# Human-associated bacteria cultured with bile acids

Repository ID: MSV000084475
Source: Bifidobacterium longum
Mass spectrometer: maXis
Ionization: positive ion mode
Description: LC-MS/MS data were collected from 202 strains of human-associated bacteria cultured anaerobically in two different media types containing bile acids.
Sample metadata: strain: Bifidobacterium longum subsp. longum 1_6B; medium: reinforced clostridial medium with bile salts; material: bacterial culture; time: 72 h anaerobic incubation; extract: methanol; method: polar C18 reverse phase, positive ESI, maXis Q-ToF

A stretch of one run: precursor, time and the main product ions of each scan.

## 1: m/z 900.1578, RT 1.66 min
279.134  999
116.071  342
136.075  288
280.140  178
262.106  80

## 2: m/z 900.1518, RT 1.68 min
279.134  999
116.071  311
136.076  273
280.138  142
262.108  56

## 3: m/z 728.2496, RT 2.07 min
147.077  999
262.104  858
679.263  613
216.133  484
205.096  422
259.093  415
374.103  394
227.075  335
245.079  335
501.277  276
728.248  263
245.053  260
679.755  260
725.358  234
612.762  232
630.262  229
621.292  221
630.768  216
331.159  214
277.104  193
521.149  193
493.203  188
217.066  178
391.131  178
435.712  173
724.671  165
185.053  162
670.791  157

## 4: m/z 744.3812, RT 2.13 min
690.341  999
744.373  679
660.339  570
476.214  427
691.347  304
446.201  282
215.140  240
458.212  231
430.211  227
726.364  188
237.129  179
708.354  168
727.370  154
673.335  146
299.134  123
650.254  122
672.331  122
424.188  115
129.064  112
692.352  112
477.221  98
226.152  92
582.272  91
459.207  90
162.089  84
740.265  84
367.195  83
433.243  81

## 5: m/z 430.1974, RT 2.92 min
380.664  999
430.199  503
310.161  436
381.166  343
86.095  178
310.663  157
330.143  125
270.136  106
381.663  102
407.700  102
407.189  102
287.155  81
188.071  72
316.140  72
323.137  68
136.076  67
356.670  65
366.166  65
296.171  62
215.140  62
227.173  61
102.060  58
227.057  56
357.660  55
343.163  55
356.124  55
228.173  54
352.684  52

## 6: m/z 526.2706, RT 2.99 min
229.156  999
371.160  440
399.202  367
155.083  340
341.150  314
245.129  257
217.131  242
230.160  241
361.178  213
389.170  202
343.167  196
313.155  181
216.123  180
383.230  159
280.121  139
390.177  125
379.186  113
183.152  100
127.086  100
400.209  97
286.175  91
150.088  87
425.208  87
252.142  85
325.157  84
269.152  83
136.077  80
474.739  78

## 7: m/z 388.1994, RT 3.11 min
171.148  999
368.671  798
120.081  452
369.168  331
166.086  268
384.663  242
177.100  183
297.145  183
360.173  182
346.673  175
369.674  165
320.150  161
362.158  152
301.168  137
375.667  137
360.662  134
361.660  128
126.057  124
169.135  119
311.142  119
344.669  118
359.673  118
209.101  116
310.076  116
376.162  115

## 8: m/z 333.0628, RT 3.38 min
333.064  999
130.064  799
201.127  165
131.034  138
140.049  120
230.127  114
132.077  112
142.090  112
158.922  86
156.011  82
229.080  78
263.034  78
192.076  76
251.918  74
116.070  72
131.065  72
177.106  70
244.095  70
280.111  68
154.017  66
202.063  66
239.997  66
154.940  64
172.044  64
198.942  62
146.069  60
272.193  56
219.966  52

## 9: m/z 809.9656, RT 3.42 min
360.192  999
361.194  293
263.138  257
200.139  114
264.145  100
86.095  86
308.196  68
228.136  64
638.347  57
136.076  48
129.102  41

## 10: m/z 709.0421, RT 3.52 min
200.140  999
633.668  380
201.142  282
86.096  276
228.132  263
633.325  236
632.992  231
635.348  230
155.123  217
183.117  163
270.147  147
705.361  145
548.243  129
169.133  126
497.265  126
706.377  125
478.270  116
634.339  115
229.137  113
655.019  112
230.115  106
245.121  100
337.213  99
699.335  96
312.156  93
425.708  92
564.307  92
623.323  92

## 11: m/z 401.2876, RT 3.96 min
401.286  999
307.136  154
158.900  136
263.071  131
104.991  128
304.977  123
91.054  121
133.977  121
220.973  118
145.066  113
205.042  111
280.903  111
371.075  111
156.993  103
232.981  103
326.993  103
270.916  101
290.873  96
289.940  93
296.865  93
213.100  88
246.915  88
379.849  88
228.909  86
266.990  81
207.110  75
184.968  73
184.996  73

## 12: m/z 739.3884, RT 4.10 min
739.385  999
170.083  144
415.246  127
718.275  127
412.221  123
611.328  119
399.176  117
279.207  111
486.255  111
319.192  105
588.973  105
115.084  101
298.116  101
120.079  99
231.093  99
284.165  99
258.116  97
195.083  91
245.129  91
484.188  91
492.800  91
237.117  89
292.134  89
509.195  89
695.252  89
84.081  85
204.132  85
576.268  85

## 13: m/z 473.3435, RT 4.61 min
473.341  999
361.092  110
344.998  100
414.093  95
375.920  93
133.067  79
325.922  71
250.891  68
251.129  68
414.001  68
126.036  64
97.029  62
266.879  62
381.853  62
133.968  60
136.918  60
215.176  58
216.867  55
294.066  55
274.934  51
349.207  44
389.002  40
328.836  37

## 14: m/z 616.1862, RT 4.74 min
539.996  999
558.013  820
455.982  575
477.990  312
373.965  296
616.180  291
331.954  246
393.972  233
344.969  216
240.917  212
557.195  208
128.955  204
186.965  204
406.988  204
434.969  204
188.009  200
289.949  200
530.004  191
356.057  183
248.095  179
270.940  179
311.956  175
541.140  175
217.074  171
289.134  171
411.982  171
185.043  166
417.865  162

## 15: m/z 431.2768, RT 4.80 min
431.278  999
429.260  166
334.990  39
196.991  38
199.154  37
136.931  34
234.065  32
370.902  30
355.260  29
158.965  28
174.994  28
241.118  27
278.081  27
400.859  27
408.143  27
242.015  26
84.960  25
183.101  25
393.001  25
248.884  24
217.043  24
211.141  23
414.087  23
84.079  22
254.930  22
174.976  22
177.046  19
413.018  19

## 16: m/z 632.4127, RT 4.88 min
355.263  999
356.267  316
373.274  287
465.252  258
447.242  142
431.276  137
374.277  98
483.265  67
466.254  54
337.257  47
448.248  43

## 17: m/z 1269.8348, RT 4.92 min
861.546  999
862.550  535
453.261  174
863.559  145
856.543  62
857.531  41

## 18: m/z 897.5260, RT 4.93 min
489.236  999
490.237  266
453.259  195
491.233  155
431.279  127
80.948  107
454.260  72
432.286  61
355.276  40

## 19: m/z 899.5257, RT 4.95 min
489.233  999
491.231  260
490.242  175
453.258  161
492.240  98
80.948  92
431.282  70
861.560  66
899.520  51
186.134  47
454.268  41

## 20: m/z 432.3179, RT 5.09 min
295.254  999
350.875  849
109.101  816
159.117  782
302.094  766
342.877  766
372.223  716
174.875  682
407.251  682
417.251  682
178.941  666
414.305  666
93.074  633
175.033  599
275.064  599
194.864  583
232.116  583
305.195  566
429.256  566
225.155  549
314.836  549
367.137  549
80.944  533
182.913  533
220.937  533
272.967  516
266.911  500
213.155  400

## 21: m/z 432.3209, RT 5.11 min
90.978  999
211.147  987
299.965  814
114.059  765
339.276  765
245.034  691
414.306  679
134.091  654
213.089  654
256.172  654
119.084  604
121.110  567
275.998  567
145.096  518
187.148  518
275.025  518
373.023  506
176.025  481
392.096  481
270.902  469
133.066  456
195.118  456
203.182  444
247.157  432
429.265  432
197.132  419
321.254  419
390.889  419

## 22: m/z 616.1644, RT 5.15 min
478.001  999
475.983  877
164.959  865
557.163  821
557.976  810
183.154  743
291.941  711
245.933  644
182.079  588
574.668  588
198.072  577
518.782  577
539.997  544
158.967  533
91.056  522
164.932  511
330.971  511
351.967  511
269.953  500
549.327  488
212.003  466
318.956  466
450.086  466
214.990  455
295.236  455
614.308  455
393.274  433
614.196  422

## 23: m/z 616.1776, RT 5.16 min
616.177  999
557.172  765
540.012  706
353.955  324
349.966  320
290.919  285
129.098  281
394.031  277
475.992  277
519.170  250
182.082  226
120.080  219
351.952  215
501.274  203
558.163  199
295.931  195
557.218  187
143.126  183
457.979  183
175.033  180
303.961  180
80.951  176
488.847  176
363.075  172
558.142  172
455.966  168
119.974  164
216.921  164

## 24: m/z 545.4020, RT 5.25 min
545.404  999
309.956  101
213.125  71
377.123  63
115.957  62
262.914  62
311.220  62
355.266  60
155.107  56
494.001  56
340.955  55
407.195  54
542.286  52
264.874  51
293.115  48
177.059  46
264.932  46
465.246  46
542.379  46
292.794  44
357.196  44
80.947  43
471.010  43
230.978  42
363.161  40
398.997  40
422.110  40
434.880  40

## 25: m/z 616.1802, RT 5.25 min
616.177  999
557.163  219
540.005  188
558.026  165
269.944  111
558.165  94
555.188  85
158.965  83
556.163  83
498.144  66
205.038  63
287.952  63
597.461  61
322.944  60
200.934  55
240.875  55
477.975  55
321.005  53
558.626  53
351.965  51
334.925  50
556.024  50
492.187  49
102.975  48
133.988  48
566.757  48
306.856  46
80.950  44

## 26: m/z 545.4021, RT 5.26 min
545.404  999
98.031  38
527.245  36
291.017  35
360.783  35
384.861  33
314.047  32
499.727  32
248.912  28
366.857  28
292.906  27
403.130  27
383.209  27
242.936  26
292.798  24
316.877  23
489.185  23
181.063  23
182.923  23
301.939  23
308.022  23
249.158  20
468.839  20
511.218  19
514.932  17
542.866  16
526.469  16
543.496  16

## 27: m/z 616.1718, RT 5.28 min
616.178  999
557.158  540
558.174  434
614.191  245
540.019  168
513.061  139
569.745  132
336.946  130
184.977  121
220.936  117
403.908  117
292.923  115
565.651  110
292.993  108
449.298  106
477.982  106
571.225  106
329.322  104
413.982  101
475.972  101
124.027  99
263.921  99
287.944  97
545.416  97
349.195  93
372.951  93
502.294  93
288.919  90

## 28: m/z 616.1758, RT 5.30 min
616.175  999
557.163  210
614.188  120
455.990  118
540.006  116
393.975  111
374.041  97
351.956  80
457.988  75
483.287  72
558.017  72
380.865  70
581.259  66
301.850  65
310.946  65
431.091  65
352.948  63
209.000  62
253.011  62
494.010  61
558.157  61
426.803  58
329.970  56
372.997  56
353.948  55
434.729  55
345.872  54
415.967  54

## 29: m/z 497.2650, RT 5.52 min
437.193  999
83.060  514
438.195  306
253.009  103
439.201  93
261.017  77
489.205  75
163.033  69
308.892  67
306.945  61
365.111  61
306.981  55
289.988  53
373.969  53
293.829  52
471.155  52
337.099  51
412.231  49
319.077  48
471.224  48
233.046  47
240.127  45
240.915  45
253.076  45
293.041  45
161.009  44
222.940  44
277.073  40

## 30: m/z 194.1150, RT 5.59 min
135.045  999
107.049  644
192.098  138
136.049  128
95.047  106
81.960  104
79.058  95
140.951  89
152.902  89
175.088  67
121.031  65
107.926  63
178.081  43

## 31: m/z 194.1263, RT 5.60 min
135.045  999
107.048  369
173.048  86
137.054  84
192.089  65
108.054  48
119.950  46
136.043  41

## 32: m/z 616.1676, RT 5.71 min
557.164  999
540.009  885
558.168  617
476.003  358
345.661  301
93.005  239
559.144  239
477.985  229
428.846  220
287.946  215
364.876  206
555.177  206
290.922  201
187.958  196
328.844  196
351.003  196
121.102  191
284.918  191
98.989  186
384.821  186
250.960  182
185.166  177
246.983  172
274.927  172
353.947  172
492.764  163
216.920  158
310.997  153

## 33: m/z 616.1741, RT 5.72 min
616.180  999
557.172  421
540.005  298
558.165  231
614.192  184
477.997  147
475.999  136
413.975  120
559.171  110
556.410  99
555.165  89
321.906  80
266.885  76
427.741  74
598.023  73
322.858  68
290.921  67
531.173  65
393.976  64
260.027  61
321.090  61
409.957  59
459.871  59
285.946  58
333.960  58
499.027  56
194.937  53
331.962  52

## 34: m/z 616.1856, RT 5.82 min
616.179  999
540.006  356
557.156  329
477.985  148
287.948  146
311.000  145
567.215  141
554.139  131
267.945  126
478.292  124
262.157  112
415.979  105
614.176  99
388.281  95
528.150  93
545.393  93
393.976  91
483.869  89
330.978  82
366.922  82
556.177  78
224.907  76
576.829  76
555.184  74
581.086  74
498.145  72
558.009  72
494.034  70

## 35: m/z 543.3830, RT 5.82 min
543.388  999
331.098  144
464.731  139
107.091  129
350.934  111
178.889  108
128.953  103
397.278  100
375.036  98
204.891  93
339.148  93
439.196  93
187.042  90
256.906  90
502.331  88
172.040  85
226.947  85
294.890  85
348.791  85
369.867  82
444.884  82
196.942  77
309.915  77
511.055  77
495.219  72
378.856  70
500.244  59

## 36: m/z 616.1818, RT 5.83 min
616.179  999
557.166  369
540.004  227
475.995  161
559.169  137
558.168  134
573.164  133
455.997  114
413.978  109
248.982  100
110.981  96
477.981  84
296.902  81
393.968  75
86.094  74
253.096  71
207.986  69
188.012  68
558.037  66
565.005  65
409.121  63
555.273  63
90.974  62
164.919  62
392.902  58
437.256  55
289.952  53
128.954  52

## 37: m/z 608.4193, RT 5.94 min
357.279  999
358.281  273
449.259  177
467.268  118
431.251  102
215.177  59
359.287  50
339.272  47
412.268  44
450.262  42

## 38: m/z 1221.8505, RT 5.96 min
829.557  999
830.558  619
437.265  549
825.548  161
438.268  154
824.543  144
831.558  136
823.534  49
826.547  42

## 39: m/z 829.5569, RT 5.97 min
437.264  999
438.268  288
437.193  260
455.274  68
415.283  64

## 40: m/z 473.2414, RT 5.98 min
80.949  999
415.284  553
437.260  463
413.232  279
82.944  252
449.263  226
431.260  198
433.296  102
431.453  100
157.103  90
281.004  85
438.269  85
432.234  79
331.113  75
414.237  73
140.068  71
416.281  70
437.196  70
281.096  66
438.230  62
467.255  62
429.218  60
284.195  53
307.106  51
439.271  47
455.268  45

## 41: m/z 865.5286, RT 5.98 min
473.243  999
475.241  579
474.243  310
437.261  279
438.265  147
80.947  55
537.222  50
810.558  50
638.146  45
836.397  45
312.174  44
455.274  44
501.253  41
801.332  40

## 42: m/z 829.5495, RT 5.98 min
437.262  999
438.265  346
437.193  159
829.551  135
415.288  59
825.542  54
455.267  41

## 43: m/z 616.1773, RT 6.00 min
616.182  999
557.170  430
558.167  300
437.260  179
540.002  179
614.174  172
287.950  158
416.275  141
594.882  130
475.995  112
269.934  107
561.201  103
558.010  100
432.209  96
286.942  93
260.065  82
391.872  81
585.227  81
598.210  81
477.973  79
555.050  79
177.159  76
277.144  71
270.919  70
549.024  70
543.155  68
415.965  66
309.953  65

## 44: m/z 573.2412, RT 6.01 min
437.264  999
438.265  413
505.240  167
415.282  146
435.108  119
449.253  110
435.246  91
489.199  80
165.052  76
397.270  74
432.256  74
478.233  72
424.229  70
297.116  68
183.152  66
529.196  66
296.923  59
357.274  59
431.253  57
471.248  55
527.277  55
520.266  53
184.883  47
509.015  42

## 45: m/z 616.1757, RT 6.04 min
616.174  999
557.166  651
558.165  270
413.972  163
559.169  134
289.942  107
437.272  91
498.161  87
558.005  83
395.980  60
164.932  56
246.991  51
306.940  51
455.998  51
158.964  50
393.975  48
510.792  48
532.141  48
222.878  47
331.922  47
363.019  47
434.964  47
232.916  45
274.933  44
119.093  43
330.866  43
463.060  43
579.476  43

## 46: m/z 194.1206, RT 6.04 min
135.045  999
107.049  440
194.117  153
136.049  102
137.051  79
109.063  74
79.052  65
182.001  59
154.078  57
142.019  52

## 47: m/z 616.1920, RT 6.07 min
557.167  999
540.009  718
558.174  498
614.183  385
475.993  256
413.985  250
558.022  209
477.985  206
457.977  195
573.220  157
451.149  151
578.241  149
598.177  149
599.193  149
572.144  143
411.995  140
197.085  132
146.024  124
263.902  118
331.953  118
473.181  110
183.098  107
523.527  107
556.176  107
499.146  105
573.888  105
144.003  102
204.972  102

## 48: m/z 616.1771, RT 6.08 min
616.178  999
557.166  731
540.005  237
477.995  225
558.159  182
614.177  160
559.182  152
555.169  137
558.010  122
413.979  109
187.101  99
353.958  93
184.917  84
85.027  75
475.985  75
487.019  75
579.217  72
300.904  71
169.996  69
478.868  66
115.969  60
126.017  57
393.965  57
546.999  57
267.923  56
391.981  56
547.165  56
268.981  54

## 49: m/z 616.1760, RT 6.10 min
616.174  999
557.166  633
558.168  259
540.003  135
331.957  119
559.172  116
437.262  104
614.188  102
477.986  87
498.155  75
558.023  71
555.165  64
254.896  53
455.988  50
497.218  46
569.066  44
191.961  43
232.912  42
463.203  42
226.959  40
352.857  40
556.190  39
228.893  39
229.155  39
243.886  38
344.831  38
239.051  35
413.970  35

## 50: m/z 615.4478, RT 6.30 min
557.165  999
615.445  315
558.163  282
158.970  108
525.352  83
559.167  72
277.094  67
259.061  66
194.937  62
258.116  61
558.022  60
462.907  57
556.192  56
371.387  55
555.160  53
526.280  51
529.152  50
389.781  48
258.919  47
613.325  47
142.006  46
586.120  46
447.159  44
528.141  44
252.008  43
345.141  43
394.909  43
557.032  43

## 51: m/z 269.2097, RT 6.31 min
186.219  999
123.082  429
83.051  377
133.066  370
85.104  348
259.108  348
263.066  326
80.950  266
249.077  266
133.102  259
164.932  244
193.122  237
